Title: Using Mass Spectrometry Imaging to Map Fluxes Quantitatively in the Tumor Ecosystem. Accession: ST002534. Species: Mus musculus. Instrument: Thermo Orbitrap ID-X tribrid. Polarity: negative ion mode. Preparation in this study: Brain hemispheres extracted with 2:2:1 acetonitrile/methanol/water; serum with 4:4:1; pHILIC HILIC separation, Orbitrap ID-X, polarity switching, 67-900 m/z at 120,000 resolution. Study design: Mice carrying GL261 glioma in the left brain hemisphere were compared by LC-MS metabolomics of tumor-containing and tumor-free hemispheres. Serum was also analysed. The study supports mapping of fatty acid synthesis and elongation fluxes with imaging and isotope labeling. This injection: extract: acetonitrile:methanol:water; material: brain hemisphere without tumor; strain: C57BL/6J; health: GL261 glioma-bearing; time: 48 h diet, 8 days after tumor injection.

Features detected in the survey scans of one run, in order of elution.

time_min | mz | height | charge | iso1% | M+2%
6.84 | 154.947 | 6.5e3 | - | - | -
6.84 | 99.926 | 5.5e3 | - | - | -
6.84 | 278.118 | 4.2e3 | - | - | -
6.84 | 279.121 | 4.0e3 | - | - | -
6.84 | 118.918 | 3.4e3 | - | - | -
6.84 | 277.115 | 3.3e3 | - | - | -
6.84 | 276.111 | 3.1e3 | - | - | -
6.84 | 280.125 | 3.0e3 | - | - | -
6.84 | 233.078 | 3.0e3 | - | - | -
6.84 | 275.108 | 2.9e3 | - | - | -
6.84 | 274.105 | 2.1e3 | - | - | -
6.87 | 232.022 | 1.5e4 | - | - | -
6.87 | 126.905 | 1.3e4 | - | - | -
6.87 | 128.035 | 1.1e4 | - | - | -
6.87 | 131.026 | 1.1e4 | - | - | -
6.87 | 233.026 | 1.1e4 | - | - | -
6.87 | 211.001 | 1.0e4 | 1 | 20 | 12
6.87 | 216.018 | 6.0e3 | - | - | -
6.87 | 175.025 | 5.4e3 | - | - | -
6.87 | 428.027 | 4.5e3 | - | - | -
6.87 | 154.062 | 4.4e3 | - | - | -
6.87 | 173.009 | 3.6e3 | - | - | -
6.87 | 99.020 | 3.1e3 | - | - | -
6.87 | 270.968 | 2.8e3 | - | - | -
6.87 | 255.057 | 2.0e3 | - | - | -
6.87 | 281.128 | 1.8e3 | - | - | -
6.87 | 250.093 | 1.7e3 | - | - | -
6.91 | 75.009 | 2.8e4 | - | - | -
6.91 | 487.102 | 2.1e4 | 1 | 14 | -
6.91 | 228.110 | 1.8e4 | - | - | -
6.91 | 129.019 | 1.5e4 | - | - | -
6.91 | 564.083 | 1.1e4 | - | - | -
6.91 | 130.023 | 1.1e4 | - | - | -
6.91 | 562.075 | 1.0e4 | - | - | -
6.91 | 85.030 | 5.7e3 | - | - | -
6.91 | 98.025 | 4.4e3 | - | - | -
6.91 | 168.991 | 3.2e3 | - | - | -
6.91 | 92.026 | 2.9e3 | - | - | -
6.91 | 235.046 | 2.7e3 | - | - | -
6.91 | 307.115 | 2.6e3 | - | - | -
